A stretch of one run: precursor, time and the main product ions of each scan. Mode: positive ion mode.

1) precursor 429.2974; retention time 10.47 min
mass	Abundance
85.032	1.5
121.098	1.7
123.052	1.4
131.001	1.5
155.184	1.6
185.013	1.5
249.147	3.7
283.005	1.6
308.910	1.9
336.385	1.7
367.192	1.5
376.769	2.1
377.242	2.0
377.269	1.6
377.785	1.6
401.279	1.6
411.786	1.9
413.211	1.8
424.504	2.0
427.301	10.5
427.356	2.4
429.297	100.0

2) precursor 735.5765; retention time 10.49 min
mass	Abundance
95.087	6.1
121.099	8.0
129.069	6.0
137.134	4.4
184.073	100.0
203.177	8.8
225.161	4.4
269.222	4.8
300.194	4.8
313.274	20.1
314.278	4.8
361.271	6.0
379.236	4.9
379.282	93.4
380.287	21.4
558.396	4.5
599.506	81.6
600.509	6.5
732.555	9.4
732.594	5.3
733.516	6.9
735.572	5.1

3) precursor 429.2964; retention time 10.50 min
mass	Abundance
130.985	1.6
184.082	1.5
190.934	2.2
203.124	1.8
209.085	1.6
238.828	1.8
249.148	1.4
286.148	1.7
297.937	2.0
299.138	1.5
301.139	3.5
313.666	1.4
367.731	1.7
376.270	1.7
385.775	1.4
386.181	1.9
386.760	1.4
390.744	1.5
426.790	2.0
427.246	7.4
427.305	9.4
429.296	100.0

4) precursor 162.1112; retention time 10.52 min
mass	Abundance
116.953	13.5
145.983	10.8
162.109	100.0

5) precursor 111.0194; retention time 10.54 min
mass	Abundance
78.997	70.7
88.003	100.0
88.999	23.1
91.006	22.6
92.997	18.3
97.002	13.0
97.998	11.1
98.877	8.7
99.002	20.7
100.014	40.9
106.012	6.2
109.021	13.9
111.017	17.8

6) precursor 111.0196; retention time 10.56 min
mass	Abundance
78.999	51.4
84.001	27.0
87.004	16.2
88.003	100.0
89.003	39.9
91.044	22.3
92.999	31.1
97.009	86.5
97.999	45.3
99.008	18.9
101.010	42.6
106.013	16.2
107.011	13.5
109.019	36.5

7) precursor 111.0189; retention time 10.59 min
mass	Abundance
78.996	23.1
79.022	19.2
83.995	31.2
88.003	13.5
88.987	14.4
91.988	14.4
97.008	100.0
98.001	44.7
100.014	47.1
101.012	12.0
106.013	46.6
107.007	7.7
109.019	24.0
111.015	9.6

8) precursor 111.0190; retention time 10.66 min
mass	Abundance
78.998	88.3
83.997	26.5
88.004	100.0
92.999	15.7
97.009	26.5
98.119	11.2
99.047	9.0
100.012	48.0
101.005	36.8
109.015	54.2
111.019	13.5

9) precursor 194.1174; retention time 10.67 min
mass	Abundance
117.088	7.3
120.077	5.9
133.089	8.4
135.041	26.9
142.979	5.5
172.978	6.8
194.114	100.0

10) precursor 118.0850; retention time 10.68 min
mass	Abundance
116.960	5.0
117.958	17.3
118.049	3.4
118.086	100.0

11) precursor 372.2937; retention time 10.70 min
mass	Abundance
76.017	2.9
85.097	3.9
118.024	3.0
142.080	3.9
184.891	4.4
196.022	2.9
244.860	3.0
247.233	3.5
258.930	3.5
266.987	2.7
268.299	9.3
269.301	6.0
308.779	2.9
308.987	3.6
311.216	4.2
326.286	10.9
355.269	3.3
357.283	3.5
362.261	3.5
366.178	3.0
370.296	5.1
372.291	100.0

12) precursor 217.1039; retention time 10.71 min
mass	Abundance
80.945	7.2
83.949	6.1
133.931	13.5
151.941	14.4
153.933	5.2
174.958	5.2
217.106	100.0

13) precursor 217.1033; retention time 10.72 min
mass	Abundance
118.085	5.0
128.986	4.5
133.920	11.9
135.924	12.6
144.043	2.7
175.095	5.2
192.939	3.2
192.964	5.0
199.915	6.1
201.066	6.3
217.103	100.0

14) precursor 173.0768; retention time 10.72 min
mass	Abundance
128.125	9.0
129.970	8.0
130.059	18.7
132.955	6.2
133.930	6.9
151.940	10.7
173.077	100.0

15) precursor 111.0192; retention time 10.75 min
mass	Abundance
75.009	17.5
78.998	53.8
79.996	17.0
87.004	14.6
88.003	90.6
96.926	14.0
97.008	100.0
97.134	8.2
99.010	17.5
99.946	26.3
100.013	34.5
106.013	60.3
109.024	32.2

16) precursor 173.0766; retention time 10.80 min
mass	Abundance
86.060	3.4
130.063	11.5
131.929	5.6
132.099	4.3
151.938	11.5
154.965	5.4
160.110	4.7
171.064	3.4
173.077	100.0

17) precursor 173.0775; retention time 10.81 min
mass	Abundance
98.060	10.1
127.042	7.4
130.027	10.4
130.059	5.5
131.074	6.8
131.947	7.4
149.942	6.8
158.933	6.1
163.969	8.6
173.076	100.0

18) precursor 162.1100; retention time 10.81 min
mass	Abundance
102.058	11.4
102.090	3.6
119.956	5.2
139.968	5.6
162.112	100.0

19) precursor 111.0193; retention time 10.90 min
mass	Abundance
78.998	9.8
83.998	16.3
87.887	9.2
87.982	20.1
88.004	100.0
91.007	9.8
92.899	11.4
97.009	17.4
99.996	18.5
100.015	13.6
101.013	15.8
106.016	30.4
109.019	16.8
111.020	27.2

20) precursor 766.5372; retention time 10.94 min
mass	Abundance
120.966	9.1
145.995	4.4
164.007	16.9
184.072	76.7
185.077	4.5
279.265	5.1
330.276	4.5
339.288	8.3
607.515	8.2
623.503	8.1
625.517	100.0
626.524	42.4
627.528	5.9
629.492	12.4
727.469	26.9
728.478	4.8
763.499	8.9
763.604	5.6
764.022	5.6
764.516	10.1
764.554	10.5
766.541	53.8

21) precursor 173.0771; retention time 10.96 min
mass	Abundance
120.080	13.0
126.965	8.0
130.059	24.5
130.928	7.1
150.965	11.2
173.078	100.0

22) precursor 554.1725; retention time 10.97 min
mass	Abundance
207.032	27.6
208.035	5.7
223.061	45.5
224.061	8.7
225.041	34.0
226.045	8.2
265.021	10.6
266.994	12.7
281.050	18.1
282.049	8.1
285.010	15.4
297.084	20.1
299.061	35.5
300.062	10.4
301.057	6.7
355.070	42.3
356.072	13.6
357.067	6.5
371.099	100.0
372.102	30.0
373.101	13.6
445.120	5.8

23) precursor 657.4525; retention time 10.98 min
mass	Abundance
81.071	1.7
119.089	1.5
123.997	1.8
146.094	1.6
161.079	1.8
171.120	1.6
175.130	1.6
177.123	1.9
221.136	1.6
250.081	1.7
263.185	1.5
268.263	2.7
310.278	3.0
315.169	1.7
365.256	2.3
367.201	1.8
403.162	1.5
447.225	2.4
490.737	1.5
617.257	3.5
655.360	2.0
657.452	100.0

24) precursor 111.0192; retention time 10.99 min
mass	Abundance
78.998	5.1
83.996	7.1
87.003	8.5
88.003	100.0
89.002	7.7
97.010	49.3
97.968	13.1
97.998	28.8
100.010	19.9
109.015	14.0

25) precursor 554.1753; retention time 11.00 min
mass	Abundance
83.082	8.4
207.032	27.7
208.030	9.5
223.065	68.3
224.062	8.6
225.040	44.6
226.039	14.6
265.020	12.2
266.997	23.6
267.999	10.3
281.049	35.8
285.019	14.1
297.083	33.6
299.069	20.8
355.070	26.5
356.067	26.5
357.061	13.4
367.204	8.8
371.102	100.0
372.099	39.6
373.104	15.7
493.278	9.1

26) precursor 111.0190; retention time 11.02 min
mass	Abundance
78.999	32.6
83.993	18.3
84.078	7.9
88.001	64.1
93.001	20.6
97.009	100.0
97.999	20.6
99.082	12.0
100.012	78.3
101.009	16.9
106.012	8.6
109.019	20.2

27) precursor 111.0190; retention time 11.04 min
mass	Abundance
78.999	100.0
88.001	49.1
97.013	60.0
97.998	25.5
100.011	43.6
109.012	29.1
109.022	27.3

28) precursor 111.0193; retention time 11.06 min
mass	Abundance
78.997	48.1
83.995	9.9
88.004	70.7
91.005	16.6
96.988	15.5
97.009	100.0
100.013	26.5
100.879	9.4
106.014	29.3
109.018	31.5
111.018	17.7

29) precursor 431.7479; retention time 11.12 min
mass	Abundance
86.096	57.8
125.000	35.5
166.059	40.0
184.070	100.0
190.982	42.2
193.033	43.3
197.011	45.6
207.014	42.2
211.032	36.7
237.075	35.5
239.037	35.5
241.023	47.8
269.077	35.5
271.986	35.5
281.037	37.8
285.034	37.8
285.117	63.3
344.664	37.8
382.171	65.6
385.170	40.0
426.309	45.6
429.314	67.8

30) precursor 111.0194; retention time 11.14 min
mass	Abundance
79.000	27.7
81.960	12.8
83.996	13.3
88.004	87.2
88.999	25.1
91.009	19.0
93.044	13.3
97.010	100.0
97.998	14.4
100.013	31.8
109.014	22.0
111.020	35.4

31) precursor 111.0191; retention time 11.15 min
mass	Abundance
78.998	39.1
83.997	9.3
88.003	100.0
88.996	7.9
93.001	11.8
97.008	53.4
98.008	9.0
100.012	23.3
106.014	9.3
109.020	33.7

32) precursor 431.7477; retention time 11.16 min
mass	Abundance
86.097	30.8
104.104	16.1
108.077	14.2
114.971	17.5
132.997	15.6
140.976	20.8
163.010	22.3
165.020	21.3
171.999	19.9
178.003	19.9
181.020	20.8
184.075	100.0
188.995	22.3
213.006	19.0
215.030	14.2
219.019	15.2
223.030	17.1
277.070	14.7
285.072	15.2
344.675	15.2
382.163	20.4
429.303	24.2

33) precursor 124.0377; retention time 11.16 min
mass	Abundance
78.035	2.6
80.050	4.6
83.047	2.4
105.039	1.4
115.963	1.9
124.039	100.0

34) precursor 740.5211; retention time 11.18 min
mass	Abundance
164.008	7.1
184.071	95.4
185.077	6.9
210.117	7.1
222.925	6.0
239.246	6.2
282.281	9.0
313.272	18.7
314.276	6.0
330.275	9.0
364.117	6.2
400.175	5.8
599.506	100.0
600.508	36.0
601.495	11.3
601.531	6.2
603.538	24.4
604.526	6.2
617.687	6.2
681.489	6.9
738.501	22.9
740.529	61.9

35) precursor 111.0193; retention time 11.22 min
mass	Abundance
78.998	22.0
79.994	16.0
83.998	35.1
84.992	9.3
88.004	100.0
89.000	9.0
90.001	9.3
91.005	17.9
91.986	13.1
92.006	9.3
92.905	6.7
93.002	10.8
97.009	56.7
97.997	13.8
98.009	13.8
100.011	38.4
101.008	13.1
106.012	8.2
107.011	13.8
109.022	13.1

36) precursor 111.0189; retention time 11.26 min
mass	Abundance
78.998	74.0
79.998	11.5
83.998	16.1
88.004	100.0
97.008	74.0
98.005	18.2
100.012	75.0
106.010	15.1

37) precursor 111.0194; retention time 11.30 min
mass	Abundance
78.999	53.6
79.995	16.9
88.003	100.0
88.999	16.4
97.009	48.1
98.001	15.3
100.010	44.8
106.016	24.0
106.866	12.0
106.904	14.2
107.091	6.0
107.925	14.2
109.015	48.1

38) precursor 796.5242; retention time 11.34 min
mass	Abundance
120.965	6.8
164.009	10.8
184.073	100.0
185.075	5.5
487.229	4.0
651.534	14.6
652.543	12.6
655.509	7.9
656.520	7.4
753.483	18.1
754.485	4.8
792.562	6.3
793.558	12.0
794.598	24.7
796.529	59.1

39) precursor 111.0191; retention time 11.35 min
mass	Abundance
78.999	56.0
83.996	7.7
88.004	31.8
88.999	9.6
92.047	6.1
97.008	100.0
98.000	9.3
98.996	10.0
100.015	37.0
109.016	9.3

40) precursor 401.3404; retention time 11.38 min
mass	Abundance
85.027	14.9
105.033	6.7
109.061	5.9
124.998	11.1
177.123	7.4
190.139	6.3
192.962	6.1
210.929	6.3
217.161	6.5
258.918	6.5
293.147	10.1
325.284	7.8
372.237	6.1
380.273	12.4
383.331	45.8
384.330	17.0
390.270	8.0
390.663	6.1
399.231	7.1
399.274	7.1
399.291	8.2
401.343	100.0

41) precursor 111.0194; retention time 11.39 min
mass	Abundance
79.001	25.1
83.995	9.5
85.939	6.7
88.004	100.0
89.001	12.1
91.003	10.2
94.073	9.5
97.009	61.9
97.999	36.5
100.011	50.1
106.012	9.2
106.027	16.2
109.019	17.1

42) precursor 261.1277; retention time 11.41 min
mass	Abundance
117.975	12.6
122.077	9.2
137.105	11.1
147.000	14.5
189.091	10.6
212.080	11.1
212.887	12.6
244.123	12.1
261.127	100.0

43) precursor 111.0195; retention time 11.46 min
mass	Abundance
78.998	33.0
88.004	100.0
89.002	8.2
97.008	58.4
98.000	13.3
100.011	43.0
101.010	19.4
106.015	22.6
109.019	17.6
111.020	11.5

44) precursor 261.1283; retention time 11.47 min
mass	Abundance
149.059	9.0
154.967	5.6
179.108	11.5
199.950	9.0
202.095	3.7
205.207	8.1
220.987	6.2
238.877	11.5
249.911	8.7
259.111	5.3
261.131	100.0

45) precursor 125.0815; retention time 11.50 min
mass	Abundance
80.049	17.0
83.058	39.3
106.029	19.6
115.846	13.4
115.941	10.7
115.966	49.1
123.053	17.0
125.084	100.0

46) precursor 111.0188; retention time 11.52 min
mass	Abundance
78.998	50.4
79.994	25.6
88.004	100.0
88.999	26.4
91.008	46.4
97.005	44.8
98.006	17.6
100.011	42.4
101.011	70.4
106.013	24.0
107.011	19.2
109.019	83.2
111.018	22.4

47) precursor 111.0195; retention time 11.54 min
mass	Abundance
78.061	25.2
78.998	90.2
88.003	39.2
89.003	18.9
97.009	100.0
98.002	31.5
98.982	18.2
100.009	93.0
101.009	17.5
105.014	18.2
106.006	27.3
107.013	16.1
109.008	21.7
111.019	21.0

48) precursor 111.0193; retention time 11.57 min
mass	Abundance
78.938	12.2
78.996	27.1
79.053	20.6
83.992	34.6
88.003	50.5
89.000	60.7
94.008	21.5
94.038	25.2
97.009	100.0
98.005	23.4
100.011	74.8
102.938	17.8
102.959	31.8
109.015	61.7
111.018	43.0

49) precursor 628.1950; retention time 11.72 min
mass	Abundance
167.058	6.6
207.032	12.2
223.063	31.9
224.063	8.2
225.042	30.8
266.999	25.2
281.050	18.5
282.051	6.3
285.004	16.0
297.082	9.3
299.059	27.7
341.017	8.1
355.070	48.1
356.073	23.5
357.064	8.1
359.030	14.5
371.100	100.0
372.100	27.5
373.094	16.3
429.086	9.4
445.117	19.5
447.114	8.0

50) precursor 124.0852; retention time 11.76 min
mass	Abundance
115.960	6.2
124.085	100.0

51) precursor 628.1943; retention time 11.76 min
mass	Abundance
149.045	11.7
184.075	13.4
223.063	53.0
224.057	14.4
225.041	19.8
265.018	10.1
266.998	23.3
267.997	15.1
281.048	17.5
282.050	11.3
285.015	15.9
297.080	21.6
299.062	28.1
341.019	13.2
355.065	100.0
356.076	16.5
357.060	17.9
359.029	14.2
371.099	86.8
372.098	25.2
373.093	17.9
445.126	15.0

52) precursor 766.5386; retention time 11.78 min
mass	Abundance
95.083	6.3
109.101	5.0
121.102	5.5
133.098	6.7
161.136	5.1
164.007	9.6
166.053	5.5
184.074	80.9
185.078	10.7
328.263	6.2
341.302	19.6
623.509	6.7
624.512	5.4
625.519	100.0
626.523	56.2
627.530	9.3
628.534	7.7
707.513	10.5
751.482	5.0
755.527	6.8
764.528	20.5
766.543	69.3

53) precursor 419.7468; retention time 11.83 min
mass	Abundance
86.095	70.0
124.997	35.0
163.013	56.7
165.021	35.0
168.992	28.3
181.051	26.7
184.072	70.0
195.035	40.8
204.021	35.0
206.051	31.7
207.011	38.3
223.025	50.8
225.049	42.5
227.015	29.2
251.044	38.3
265.073	45.8
358.170	94.2
361.160	100.0
362.177	38.3
363.174	47.5
364.679	28.3
419.746	54.2

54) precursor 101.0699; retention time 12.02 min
mass	Abundance
89.001	11.6
101.070	100.0

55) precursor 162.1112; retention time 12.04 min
mass	Abundance
103.040	8.1
123.078	6.3
143.957	7.0
145.975	6.7
162.111	100.0

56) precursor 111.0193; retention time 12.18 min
mass	Abundance
79.000	22.4
88.003	94.5
97.009	100.0
97.995	13.3
98.007	12.1
101.056	11.5
106.009	19.4
109.021	20.6

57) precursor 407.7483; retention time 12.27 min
mass	Abundance
85.099	24.0
124.994	24.0
125.083	26.7
131.001	22.6
140.907	24.7
151.013	19.2
163.013	47.3
181.027	28.8
184.070	37.7
184.989	29.4
185.073	19.2
190.979	30.1
191.003	19.2
203.102	19.9
239.057	33.6
253.053	19.9
276.973	21.9
279.122	17.8
337.170	100.0
339.165	52.7
405.357	18.5
407.748	93.8

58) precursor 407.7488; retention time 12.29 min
mass	Abundance
86.095	55.5
87.096	26.3
109.097	28.5
169.021	25.5
177.003	24.8
184.991	27.0
185.077	32.8
198.998	56.2
203.017	21.2
205.051	27.0
212.038	21.9
213.015	45.3
225.049	21.2
235.958	23.4
241.069	22.6
270.015	41.6
300.013	24.8
334.175	22.6
337.159	100.0
338.160	46.7
339.165	35.8
341.169	29.9

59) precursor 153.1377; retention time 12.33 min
mass	Abundance
135.922	10.5
153.139	100.0

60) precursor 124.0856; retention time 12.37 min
mass	Abundance
116.969	2.7
124.085	100.0

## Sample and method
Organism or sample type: Mus musculus
Acquired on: maXis
Study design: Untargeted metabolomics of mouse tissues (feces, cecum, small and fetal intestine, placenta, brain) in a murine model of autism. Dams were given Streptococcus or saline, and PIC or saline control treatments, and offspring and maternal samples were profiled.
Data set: CalTech murine model autism study
Keywords: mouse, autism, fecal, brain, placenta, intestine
